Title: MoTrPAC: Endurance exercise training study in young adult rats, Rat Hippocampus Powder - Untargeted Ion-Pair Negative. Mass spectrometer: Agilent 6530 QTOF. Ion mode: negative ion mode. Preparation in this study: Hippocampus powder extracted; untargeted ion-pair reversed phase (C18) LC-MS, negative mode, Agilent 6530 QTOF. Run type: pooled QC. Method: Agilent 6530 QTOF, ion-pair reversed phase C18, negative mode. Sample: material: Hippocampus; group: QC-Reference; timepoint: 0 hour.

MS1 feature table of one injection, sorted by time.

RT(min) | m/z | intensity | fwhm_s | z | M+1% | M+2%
7.18 | 802.032 | 2.1e3 | 10 | - | - | -
7.18 | 638.021 | 2.0e3 | 5 | - | - | -
7.18 | 782.059 | 1.6e3 | 10 | 1 | 50 | -
7.18 | 804.045 | 1.2e3 | 9 | - | - | -
7.18 | 800.024 | 1.0e3 | 7 | - | - | -
7.18 | 924.076 | 8.9e2 | 8 | - | - | -
7.18 | 518.950 | 8.9e2 | 11 | - | - | -
7.18 | 880.027 | 8.1e2 | 6 | - | - | -
7.18 | 1062.019 | 7.9e2 | 76 | - | - | -
7.18 | 730.089 | 7.4e2 | 8 | - | - | -
7.18 | 965.609 | 6.9e2 | 4 | - | - | -
7.18 | 774.096 | 6.4e2 | 4 | - | - | -
7.20 | 119.947 | 2.0e3 | 7 | - | - | -
7.20 | 766.087 | 2.0e3 | 6 | - | - | -
7.20 | 842.072 | 1.6e3 | 8 | - | - | -
7.20 | 826.107 | 1.5e3 | 6 | - | - | -
7.20 | 884.052 | 1.2e3 | 8 | - | - | -
7.20 | 1016.139 | 1.2e3 | 6 | - | - | -
7.20 | 612.069 | 9.1e2 | 6 | - | - | -
7.20 | 1006.076 | 7.8e2 | 8 | - | - | -
7.20 | 848.086 | 7.6e2 | 5 | - | - | -
7.20 | 1013.130 | 7.4e2 | 6 | - | - | -
7.20 | 215.923 | 7.2e2 | 9 | - | - | -
7.20 | 829.081 | 6.9e2 | 10 | - | - | -
7.20 | 864.054 | 6.4e2 | 4 | - | - | -
7.22 | 215.921 | 1.2e3 | 7 | - | - | -
7.22 | 808.049 | 1.1e3 | 7 | - | - | -
7.22 | 655.995 | 1.0e3 | 6 | - | - | -
7.22 | 619.994 | 9.4e2 | 5 | - | - | -
7.22 | 955.115 | 9.0e2 | 5 | - | - | -
7.22 | 816.036 | 8.0e2 | 12 | - | - | -
7.22 | 886.050 | 7.4e2 | 7 | - | - | -
7.22 | 821.095 | 7.0e2 | 8 | - | - | -
7.23 | 763.033 | 1.7e3 | 12 | 1 | 55 | -
7.23 | 143.992 | 9.9e2 | 23 | - | - | -
7.23 | 620.999 | 7.7e2 | 32 | - | - | -
7.25 | 540.972 | 1.6e3 | 29 | - | - | -
7.25 | 726.097 | 1.4e3 | 5 | - | - | -
7.25 | 132.944 | 1.3e3 | 7 | - | - | -
7.25 | 564.986 | 7.3e2 | 6 | - | - | -
